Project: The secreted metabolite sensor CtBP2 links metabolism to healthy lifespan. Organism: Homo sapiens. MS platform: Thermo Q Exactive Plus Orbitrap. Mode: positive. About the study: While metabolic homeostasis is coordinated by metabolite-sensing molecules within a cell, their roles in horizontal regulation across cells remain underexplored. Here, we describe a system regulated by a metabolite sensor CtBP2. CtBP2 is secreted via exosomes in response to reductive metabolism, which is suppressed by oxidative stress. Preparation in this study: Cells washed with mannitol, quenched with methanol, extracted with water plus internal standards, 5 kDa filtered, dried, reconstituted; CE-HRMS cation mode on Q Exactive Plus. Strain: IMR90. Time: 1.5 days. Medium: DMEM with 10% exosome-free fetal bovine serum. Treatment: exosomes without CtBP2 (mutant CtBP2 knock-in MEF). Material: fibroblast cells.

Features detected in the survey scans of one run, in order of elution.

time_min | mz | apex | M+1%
16.37 | 379.117 | 1.3e4 | -
16.38 | 611.227 | 1.2e4 | 74
16.39 | 178.565 | 1.5e4 | -
16.40 | 551.208 | 7.5e4 | -
16.40 | 733.270 | 5.4e4 | 20
16.40 | 458.672 | 3.8e4 | 29
16.40 | 184.044 | 3.2e4 | -
16.40 | 550.707 | 2.6e4 | -
16.40 | 367.127 | 2.0e4 | -
16.40 | 367.129 | 1.8e4 | -
16.40 | 672.249 | 1.6e4 | -
16.40 | 189.840 | 1.4e4 | -
16.40 | 61.132 | 1.3e4 | -
16.40 | 642.239 | 1.3e4 | -
16.41 | 206.055 | 1.1e5 | -
16.41 | 389.120 | 2.9e4 | -
16.41 | 138.529 | 2.4e4 | -
16.41 | 302.565 | 5.5e4 | 12
16.41 | 220.038 | 5.3e4 | -
16.41 | 211.033 | 4.2e4 | 14
16.41 | 283.998 | 3.9e4 | 10
16.41 | 132.958 | 3.6e4 | -
16.41 | 394.098 | 3.2e4 | 23
16.41 | 136.953 | 2.9e4 | -
16.41 | 152.969 | 2.2e4 | -
16.41 | 191.972 | 2.0e4 | -
16.41 | 302.008 | 1.7e4 | -
16.41 | 170.980 | 1.6e4 | -
16.41 | 148.973 | 1.5e4 | -
16.41 | 164.948 | 1.4e4 | -
16.41 | 163.976 | 1.3e4 | -
16.41 | 212.033 | 1.3e4 | -
16.41 | 159.523 | 1.2e4 | -
16.42 | 484.218 | 3.0e4 | -
16.43 | 184.077 | 5.1e4 | 18
16.43 | 184.079 | 2.4e4 | -
16.43 | 507.124 | 1.2e4 | -
16.44 | 138.529 | 1.8e4 | -
16.44 | 141.091 | 1.4e4 | -
16.47 | 576.661 | 1.8e4 | -
16.47 | 301.152 | 1.4e4 | -
16.48 | 118.086 | 1.1e5 | -
16.49 | 353.123 | 2.7e4 | 13
16.49 | 498.208 | 1.4e4 | -
16.50 | 315.142 | 2.7e4 | 9
16.50 | 249.155 | 1.5e4 | 12
16.51 | 118.086 | 1.2e5 | -
16.52 | 170.057 | 4.9e4 | 6
16.58 | 118.086 | 1.3e5 | -
16.60 | 132.958 | 2.8e4 | -
16.62 | 141.091 | 1.6e4 | -
16.66 | 118.086 | 1.3e5 | -
16.67 | 113.060 | 1.2e4 | -
16.70 | 111.011 | 1.4e4 | -
16.73 | 141.091 | 1.5e4 | -
16.73 | 118.086 | 1.3e5 | -
16.73 | 113.060 | 1.3e4 | -
16.75 | 132.958 | 2.2e4 | -
16.80 | 182.995 | 2.0e4 | -
16.80 | 184.995 | 1.6e4 | -
16.80 | 152.969 | 1.3e4 | -
16.81 | 132.958 | 2.7e4 | -
16.82 | 157.086 | 1.4e4 | -
16.85 | 141.091 | 1.8e4 | -
16.86 | 69.113 | 5.1e4 | -
16.88 | 69.113 | 5.0e4 | -
16.88 | 218.138 | 1.7e4 | -
16.90 | 87.044 | 2.2e4 | -
16.91 | 201.112 | 1.9e4 | 13
16.91 | 69.112 | 1.3e4 | -
16.92 | 205.143 | 7.3e4 | -
16.92 | 644.010 | 1.2e4 | -
16.93 | 132.958 | 4.7e4 | -
16.93 | 667.087 | 2.6e4 | -
16.93 | 624.033 | 1.7e4 | 13
16.93 | 181.987 | 4.7e4 | -
16.93 | 180.979 | 2.2e4 | -
16.93 | 122.974 | 1.4e4 | -
16.93 | 162.969 | 1.3e4 | -
16.96 | 222.170 | 4.8e4 | -
16.96 | 141.091 | 1.7e4 | -
16.99 | 74.096 | 5.5e4 | -
16.99 | 132.958 | 1.9e4 | -
16.99 | 250.201 | 1.4e4 | -
16.99 | 113.060 | 1.3e4 | -
17.01 | 659.984 | 5.3e4 | -
17.01 | 227.125 | 1.3e4 | -
17.07 | 121.072 | 1.7e4 | -
17.09 | 65.060 | 1.2e5 | -
17.10 | 141.091 | 1.6e4 | -
17.12 | 132.958 | 2.3e4 | -
17.13 | 168.979 | 8.4e4 | 1
17.13 | 164.984 | 4.8e4 | -
17.13 | 196.974 | 1.8e4 | -
17.13 | 182.958 | 1.3e4 | -
17.13 | 166.986 | 1.3e4 | -
17.17 | 118.086 | 1.3e5 | -
17.17 | 104.963 | 1.4e4 | -
17.18 | 141.091 | 1.4e4 | 16
17.21 | 201.112 | 1.6e4 | -
17.24 | 141.091 | 1.4e4 | -
17.24 | 69.113 | 3.8e4 | -
17.27 | 118.086 | 1.2e5 | -
17.30 | 245.061 | 3.0e4 | -
17.30 | 123.055 | 1.5e4 | -
17.32 | 359.521 | 3.4e4 | 27
17.32 | 132.958 | 2.1e4 | -
17.33 | 489.114 | 2.0e4 | -
17.33 | 332.551 | 1.2e4 | -
17.34 | 447.067 | 8.9e4 | -
17.34 | 324.058 | 1.3e4 | 14
17.37 | 224.037 | 2.4e4 | -
17.37 | 124.016 | 1.5e4 | -
17.41 | 258.102 | 4.8e4 | -
17.41 | 198.052 | 2.6e4 | -
17.41 | 646.282 | 1.5e4 | 24
17.42 | 217.066 | 1.2e5 | 1
17.42 | 431.118 | 8.6e4 | -
17.42 | 238.045 | 1.4e4 | -
17.42 | 172.531 | 1.3e4 | -
17.43 | 280.091 | 7.3e4 | -
17.43 | 258.117 | 4.0e4 | -
17.43 | 132.958 | 3.1e4 | -
17.43 | 264.046 | 3.0e4 | 13
17.43 | 296.065 | 3.0e4 | 9
17.43 | 181.536 | 2.9e4 | 18
17.43 | 537.194 | 2.9e4 | 17
17.43 | 174.529 | 2.1e4 | -
17.43 | 259.107 | 2.1e4 | -
17.43 | 285.069 | 2.0e4 | 29
17.43 | 258.100 | 1.8e4 | -
17.43 | 165.523 | 1.3e4 | -
17.43 | 152.969 | 1.2e4 | -
17.44 | 260.114 | 7.2e4 | -
17.44 | 474.169 | 2.4e4 | -
17.44 | 169.086 | 1.2e4 | -
17.45 | 104.107 | 1.5e4 | -
17.46 | 286.104 | 1.6e4 | -
17.47 | 375.188 | 2.7e4 | -
17.48 | 259.107 | 1.9e4 | -
17.48 | 772.314 | 1.9e4 | 26
17.48 | 666.119 | 1.4e4 | -
17.49 | 336.592 | 1.2e4 | -
17.50 | 517.217 | 1.8e4 | -
17.50 | 258.104 | 5.5e4 | -
17.50 | 664.618 | 1.4e4 | -
17.51 | 334.065 | 1.3e4 | -
17.52 | 141.091 | 1.3e4 | -
17.53 | 123.055 | 1.7e4 | -
17.56 | 389.179 | 3.1e4 | 15
17.56 | 258.118 | 2.6e4 | -
17.56 | 333.569 | 3.2e4 | -
17.56 | 69.113 | 1.5e4 | -
17.56 | 249.155 | 1.4e4 | 12
17.60 | 113.060 | 1.3e4 | -
17.62 | 118.086 | 1.4e5 | 5
17.62 | 73.065 | 4.5e4 | -
17.62 | 132.958 | 1.8e4 | -
17.63 | 129.054 | 1.3e5 | -
17.63 | 450.561 | 1.5e4 | 31
17.63 | 283.010 | 7.8e4 | 6
17.63 | 99.044 | 7.7e4 | -
17.63 | 87.044 | 4.9e4 | -
17.63 | 541.600 | 1.9e4 | 42
17.63 | 282.003 | 1.3e4 | -
17.64 | 69.033 | 8.8e4 | -
17.64 | 175.060 | 3.8e4 | -
17.64 | 267.038 | 1.4e4 | -
17.64 | 253.050 | 1.3e4 | -
17.65 | 83.049 | 1.3e5 | -
17.65 | 210.046 | 7.6e4 | -
17.65 | 202.059 | 3.5e4 | 23
17.65 | 276.166 | 1.6e4 | -
17.66 | 85.028 | 1.3e5 | -
17.66 | 371.264 | 1.9e4 | 15
17.66 | 419.084 | 1.3e4 | -
17.67 | 389.122 | 5.9e4 | 13
17.67 | 75.044 | 3.6e4 | -
17.67 | 128.070 | 2.9e4 | -
17.67 | 194.071 | 1.4e4 | -
17.67 | 300.087 | 1.2e4 | -
17.67 | 414.082 | 1.2e4 | -
17.67 | 206.071 | 1.2e4 | -
17.68 | 118.086 | 1.1e5 | -
17.68 | 87.044 | 1.1e5 | -
17.68 | 365.176 | 9.0e4 | -
17.68 | 145.097 | 7.9e4 | -
17.68 | 126.022 | 5.5e4 | -
17.68 | 293.099 | 5.0e4 | 29
17.68 | 219.187 | 3.1e4 | -
17.68 | 667.086 | 2.2e4 | -
17.68 | 201.112 | 1.8e4 | -
17.68 | 211.046 | 1.4e4 | -
17.68 | 403.232 | 1.2e4 | -
17.69 | 237.196 | 2.4e4 | -
17.69 | 133.080 | 2.0e4 | -
17.69 | 215.175 | 1.4e4 | -
17.69 | 210.547 | 1.3e4 | -
17.69 | 424.102 | 8.3e4 | 30
17.69 | 100.076 | 3.5e4 | -
17.69 | 74.060 | 2.7e4 | -
17.69 | 214.128 | 2.4e4 | -
17.69 | 365.191 | 1.9e4 | -
17.69 | 171.149 | 1.6e4 | -
17.70 | 388.149 | 7.0e4 | -
17.70 | 227.175 | 5.3e4 | -
17.70 | 87.080 | 4.7e4 | -
17.70 | 296.170 | 3.0e4 | -
17.70 | 480.353 | 3.0e4 | -
17.70 | 457.276 | 2.1e4 | -
17.70 | 115.036 | 2.1e4 | -
17.70 | 242.123 | 1.7e4 | -
17.71 | 418.076 | 5.3e4 | -
17.71 | 240.180 | 4.6e4 | -
17.71 | 354.284 | 4.6e4 | 16
17.71 | 301.586 | 4.1e4 | -
17.71 | 391.626 | 3.7e4 | -
17.71 | 454.632 | 3.1e4 | -
17.71 | 71.049 | 2.0e4 | -
17.71 | 228.107 | 2.0e4 | -
17.71 | 475.178 | 1.7e4 | -
17.71 | 666.132 | 1.7e4 | -
17.72 | 212.113 | 7.5e4 | -
17.72 | 393.626 | 7.4e4 | -
17.72 | 483.164 | 7.3e4 | 50
17.72 | 394.122 | 4.5e4 | -
17.72 | 243.118 | 3.4e4 | -
17.72 | 70.037 | 2.6e4 | -
17.72 | 453.343 | 1.3e4 | -
17.72 | 473.251 | 1.2e4 | -
17.73 | 228.144 | 6.9e4 | -
17.73 | 103.039 | 4.5e4 | -
17.73 | 391.126 | 4.0e4 | -
17.73 | 91.039 | 3.7e4 | -
17.73 | 284.206 | 2.5e4 | -
17.73 | 216.107 | 1.2e4 | -
17.74 | 365.247 | 1.3e5 | -
17.74 | 389.110 | 5.7e4 | -
17.74 | 210.046 | 3.8e4 | -
17.75 | 365.145 | 1.3e5 | -
17.75 | 73.028 | 7.6e4 | -
17.75 | 184.093 | 5.3e4 | -
17.75 | 61.027 | 5.2e4 | -
17.75 | 165.051 | 2.7e4 | -
17.75 | 135.101 | 2.5e4 | -
17.76 | 223.154 | 1.0e5 | -
17.76 | 366.179 | 7.7e4 | -
17.76 | 433.115 | 4.7e4 | -
17.76 | 129.048 | 1.4e4 | -
17.76 | 81.033 | 1.0e5 | -
17.76 | 183.106 | 6.1e4 | -
17.76 | 183.095 | 5.6e4 | -
17.76 | 103.075 | 3.2e4 | -
17.76 | 165.051 | 2.9e4 | -
17.76 | 96.936 | 2.5e4 | -
17.77 | 364.936 | 6.1e4 | -
17.77 | 103.039 | 5.0e4 | -
17.77 | 147.062 | 3.4e4 | -
17.77 | 151.096 | 2.9e4 | -
17.77 | 366.512 | 1.4e4 | -
17.78 | 349.915 | 1.1e5 | -
17.78 | 159.065 | 6.1e4 | -
17.78 | 163.133 | 5.3e4 | -
17.78 | 364.420 | 1.5e4 | -
17.78 | 91.541 | 1.2e4 | -
17.79 | 337.258 | 9.1e4 | -
17.79 | 490.179 | 7.6e4 | -
17.79 | 62.752 | 5.1e4 | -
17.79 | 67.563 | 3.5e4 | -
17.79 | 94.058 | 1.9e4 | -
17.79 | 363.827 | 1.8e4 | -
17.80 | 165.072 | 1.4e5 | -
17.80 | 167.080 | 1.2e5 | -
17.80 | 381.434 | 9.6e4 | -
17.80 | 365.393 | 6.0e4 | -
17.80 | 364.939 | 5.4e4 | -
17.80 | 131.059 | 3.2e4 | -
17.82 | 183.077 | 1.3e5 | -
17.82 | 201.112 | 7.1e4 | -
17.82 | 69.032 | 5.4e4 | -
17.82 | 182.611 | 2.6e4 | -
17.82 | 467.189 | 1.2e5 | -
17.82 | 194.071 | 1.1e5 | -
17.82 | 147.060 | 8.0e4 | -
17.82 | 103.039 | 7.2e4 | -
17.82 | 364.415 | 2.7e4 | -
17.82 | 183.431 | 1.4e4 | -
17.83 | 381.430 | 1.1e5 | -
17.83 | 73.028 | 1.0e5 | -
17.83 | 112.047 | 6.4e4 | -
17.84 | 161.096 | 5.4e4 | -
17.85 | 177.622 | 1.1e5 | -
17.85 | 186.094 | 8.4e4 | -
17.85 | 176.063 | 5.3e4 | -
17.85 | 345.138 | 4.5e4 | -
17.85 | 365.913 | 4.2e4 | -
17.85 | 62.752 | 3.5e4 | -
17.86 | 365.187 | 1.0e5 | -
17.86 | 91.290 | 7.6e4 | -
17.86 | 363.149 | 2.0e4 | -
17.86 | 179.106 | 1.7e4 | -
17.87 | 309.104 | 1.3e5 | -
17.87 | 112.047 | 9.4e4 | -
17.87 | 365.137 | 6.5e4 | -
17.87 | 490.179 | 6.2e4 | -
17.87 | 101.060 | 5.1e4 | -
17.87 | 369.173 | 4.1e4 | -
17.87 | 96.936 | 3.5e4 | -
17.88 | 165.071 | 1.2e5 | -
17.88 | 61.027 | 5.6e4 | -
17.88 | 183.352 | 5.3e4 | -
17.88 | 349.170 | 4.1e4 | -
17.88 | 129.049 | 1.9e4 | -
17.88 | 167.091 | 1.8e4 | -
17.88 | 88.047 | 1.5e4 | -
17.88 | 424.102 | 1.5e4 | -
17.88 | 177.622 | 1.2e5 | -
17.88 | 188.805 | 1.1e5 | -
17.88 | 365.127 | 3.9e4 | -
17.89 | 84.052 | 5.9e4 | -
17.89 | 91.039 | 5.2e4 | -
17.90 | 365.248 | 1.1e5 | -
17.90 | 365.240 | 8.1e4 | -
17.90 | 73.027 | 3.5e4 | -
17.90 | 165.051 | 3.2e4 | -
17.91 | 81.033 | 1.2e5 | -
17.91 | 183.006 | 8.5e4 | -
17.91 | 166.076 | 3.9e4 | -
17.91 | 182.820 | 3.6e4 | -
17.91 | 67.564 | 3.3e4 | -
17.92 | 299.148 | 1.6e4 | -
17.93 | 365.242 | 1.0e5 | -
17.93 | 183.098 | 7.8e4 | -
17.93 | 165.079 | 7.5e4 | -
17.93 | 365.197 | 5.9e4 | -
17.93 | 365.232 | 2.4e4 | -
17.94 | 183.094 | 1.3e5 | -
17.94 | 183.075 | 1.2e5 | -
17.94 | 365.134 | 7.9e4 | -
17.94 | 167.081 | 7.1e4 | -
17.94 | 71.049 | 3.8e4 | -
17.94 | 165.067 | 1.4e4 | -
17.95 | 112.047 | 8.3e4 | -
17.95 | 365.390 | 5.5e4 | -
17.95 | 61.027 | 3.4e4 | -
17.95 | 364.420 | 1.9e4 | -
17.95 | 147.061 | 7.4e4 | -
17.95 | 103.039 | 5.8e4 | -
17.95 | 146.081 | 3.7e4 | -
17.95 | 129.051 | 2.8e4 | -
17.95 | 364.415 | 1.6e4 | -
17.96 | 381.434 | 8.7e4 | -
17.96 | 147.059 | 7.0e4 | -
17.97 | 129.052 | 4.7e4 | -
17.97 | 365.210 | 3.1e4 | -
17.97 | 183.564 | 2.9e4 | -
17.97 | 165.080 | 2.8e4 | -
17.97 | 182.611 | 1.7e4 | -
17.98 | 527.217 | 3.3e4 | -
17.98 | 149.069 | 3.3e4 | -
17.98 | 96.936 | 2.9e4 | -
17.99 | 456.125 | 7.1e4 | -
17.99 | 291.180 | 4.3e4 | -
17.99 | 273.118 | 2.5e4 | -
18.00 | 349.917 | 1.1e5 | -
18.00 | 222.045 | 9.3e4 | -
18.00 | 363.149 | 6.1e4 | -
18.00 | 280.058 | 6.0e4 | -
18.00 | 365.206 | 3.7e4 | -
18.00 | 365.220 | 3.3e4 | -
18.00 | 365.104 | 2.0e4 | -
18.00 | 165.051 | 1.4e4 | -
18.01 | 243.107 | 1.1e5 | -
18.01 | 212.113 | 5.8e4 | -
18.01 | 147.062 | 5.2e4 | -
18.01 | 183.071 | 4.5e4 | -
18.01 | 365.199 | 4.4e4 | -
18.01 | 258.118 | 4.0e4 | -
18.01 | 365.122 | 3.1e4 | -
18.01 | 393.626 | 2.7e4 | -
18.01 | 67.564 | 1.7e4 | -
18.01 | 183.078 | 1.2e5 | -
18.01 | 389.110 | 6.2e4 | -
18.01 | 183.060 | 5.8e4 | -
18.01 | 183.102 | 4.0e4 | -
18.01 | 71.049 | 3.1e4 | -
18.01 | 365.134 | 3.0e4 | -
18.01 | 382.191 | 1.2e4 | -
18.02 | 183.116 | 9.5e4 | -
18.02 | 184.093 | 7.0e4 | -
18.02 | 345.138 | 6.1e4 | -
18.02 | 214.128 | 4.1e4 | -
18.03 | 228.144 | 1.4e5 | -
18.03 | 223.040 | 1.1e5 | -
18.03 | 183.059 | 4.7e4 | -
18.03 | 467.189 | 4.4e4 | -
18.03 | 286.109 | 3.8e4 | -
18.03 | 243.118 | 2.5e4 | -
18.04 | 258.073 | 8.9e4 | -
18.04 | 483.164 | 8.3e4 | -
